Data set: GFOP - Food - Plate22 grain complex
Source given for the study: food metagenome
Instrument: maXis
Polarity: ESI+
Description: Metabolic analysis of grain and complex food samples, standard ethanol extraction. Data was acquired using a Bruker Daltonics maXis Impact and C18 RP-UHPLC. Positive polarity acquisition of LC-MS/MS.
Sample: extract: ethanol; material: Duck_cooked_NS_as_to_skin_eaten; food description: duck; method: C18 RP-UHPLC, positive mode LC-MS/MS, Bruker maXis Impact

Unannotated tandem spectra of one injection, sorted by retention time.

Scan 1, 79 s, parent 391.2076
**Strong [over 10%]** 150.0923,164.1042,212.1289,230.1387,248.1460,307.1622,355.1888
**Weak [up to 10%]** 86.1001,170.0786,216.1176,229.1556,231.1424,308.1676,373.1938

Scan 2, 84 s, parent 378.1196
**Strong [over 10%]** 288.0841,378.1180
**Weak [up to 10%]** 120.0835,314.0965,360.1062

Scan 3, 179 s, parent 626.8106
**Strong [over 10%]** 143.0802,171.0759,284.1562,412.2137,559.2743,616.2935,623.0301,624.0360,625.0350,626.8113
**Weak [up to 10%]** 145.0945,300.1184,397.1754,462.2269

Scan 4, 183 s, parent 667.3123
**Strong [over 10%]** 101.0705,166.0523,183.1496,211.1440,264.1344,329.1154,339.2023,340.2063,439.1670,440.1478,457.1768,502.2689,622.0286,667.3106

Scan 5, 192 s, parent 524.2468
**Strong [over 10%]** 120.0812,121.0830,276.1345,326.1818,343.2093,414.2453
**Weak [up to 10%]** 177.1004,191.1205,205.0970,229.1258,237.1343,288.0829,327.1863,415.2502

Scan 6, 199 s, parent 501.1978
**Strong [over 10%]** 120.0801,121.0822,173.0552
**Weak [up to 10%]** 127.0483,136.0753,145.0592,165.0529,171.0779,182.0820,235.1071,244.1658,274.1217,329.1464,341.2143

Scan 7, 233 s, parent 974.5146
**Strong [over 10%]** 171.0760,229.1301,257.1249,270.1461,299.1702,325.1859,341.1798,342.2149,370.2079,441.2422,469.2391,645.3196,881.9625,974.5103

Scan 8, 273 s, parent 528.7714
**Strong [over 10%]** 416.3493,457.2052,519.7686,528.7705
**Weak [up to 10%]** 97.0282,145.0491,255.2119,285.0800,417.3534,457.7060,520.2668,520.7638,525.7469,526.2507

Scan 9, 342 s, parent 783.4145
**Strong [over 10%]** 783.4132
**Weak [up to 10%]** 135.1178,147.0645,391.1892,400.1894,493.1604,507.2574,508.2679,637.3516,638.3482,653.3216,780.4028,780.9094,781.4072

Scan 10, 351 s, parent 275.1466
**Strong [over 10%]** 115.0546,135.0436,143.0492,171.0447,173.0597,201.0547,202.0586
**Weak [up to 10%]** 106.0848,116.0590,117.0714,136.0470,145.0642,150.0523,159.0439

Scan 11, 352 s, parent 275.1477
**Strong [over 10%]** 115.0557,135.0443,143.0469,171.0444,201.0540
**Weak [up to 10%]** 136.0453,159.0417,173.0613,202.0540,255.2523,256.2583

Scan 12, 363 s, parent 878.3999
**Strong [over 10%]** 308.1259,309.1290,326.1367
**Weak [up to 10%]** 310.1312,327.1396,593.2618

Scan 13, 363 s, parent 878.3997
**Strong [over 10%]** 308.1254,309.1290,326.1364
**Weak [up to 10%]** 310.1313

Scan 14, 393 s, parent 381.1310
**Strong [over 10%]** 291.2792,305.2959,319.3097,335.3057,347.3050,365.3162,366.3166,381.1314
**Weak [up to 10%]** 306.2956,348.3105

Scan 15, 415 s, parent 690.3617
**Strong [over 10%]** 122.0606,140.0705,152.0701,170.0806,188.0922,206.0997,220.0364,294.0692,387.2883,388.2925,588.3072,606.3191,607.3203,654.3380

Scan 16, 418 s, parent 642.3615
**Strong [over 10%]** 188.0921,339.2896,340.2928,540.3116,558.3198,559.3220
**Weak [up to 10%]** 140.0699,152.0712,206.1047,220.0354,294.0752,541.3075,588.3333,606.3442

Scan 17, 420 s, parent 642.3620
**Strong [over 10%]** 140.0701,188.0925,294.0732,339.2894,340.2953,540.3098,558.3193,559.3184
**Weak [up to 10%]** 152.0708,170.0801,189.0968,220.0364,560.3177,588.3304

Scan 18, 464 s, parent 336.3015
**Strong [over 10%]** 139.0746,336.3006
**Weak [up to 10%]** 105.0718,126.0632,266.2834,308.3059

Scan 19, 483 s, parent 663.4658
**Strong [over 10%]** 663.4654
**Weak [up to 10%]** 184.0750,622.0300

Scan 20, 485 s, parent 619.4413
**Strong [over 10%]** 393.9699,413.9756,475.9934,477.9900,540.0054,558.0154,619.4389
**Weak [up to 10%]** 331.9485,351.9572,353.9537,415.9725,455.9874,457.9854,541.0071

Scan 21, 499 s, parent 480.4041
**Strong [over 10%]** 85.0297,480.4021
**Weak [up to 10%]** 133.1061,144.1046

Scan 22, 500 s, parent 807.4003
**Strong [over 10%]** 146.9814,184.0764,353.2638,601.5234,623.4988,624.5029,747.4951,748.5013,807.4000
**Weak [up to 10%]** 265.2529,602.5117,645.2943,749.5024,780.5515

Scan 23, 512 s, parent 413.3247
**Strong [over 10%]** 337.2039,413.3237
**Weak [up to 10%]** 135.0457,319.1980,338.2092,339.2143,340.2240

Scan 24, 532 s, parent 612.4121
**Strong [over 10%]** 612.4141
**Weak [up to 10%]** 563.3768,609.3318

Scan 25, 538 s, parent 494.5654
**Strong [over 10%]** 494.5668
**Weak [up to 10%]** 492.5588

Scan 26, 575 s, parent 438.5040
**Strong [over 10%]** 438.5033
**Weak [up to 10%]** 438.4419

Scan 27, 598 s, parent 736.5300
**Strong [over 10%]** 736.5342
**Weak [up to 10%]** 184.0771,306.2756,601.5187

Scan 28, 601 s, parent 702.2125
**Strong [over 10%]** 223.0648,225.0437,281.0507,285.0086,297.0829,299.0611,300.0636,341.0172,355.0692,356.0726,357.0677,359.0284,371.1004,429.0871

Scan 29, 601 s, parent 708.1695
**Strong [over 10%]** 357.0698,708.1684
**Weak [up to 10%]** 223.0608,225.0631,286.0083,288.0096,299.0696,300.0666,342.0198,355.0666,356.0693,358.0660,361.0204,372.1064

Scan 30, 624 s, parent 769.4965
**Strong [over 10%]** 184.0726,195.0033,769.4986
**Weak [up to 10%]** 575.5020,576.5115,597.4619,598.4921,601.5156,629.5414
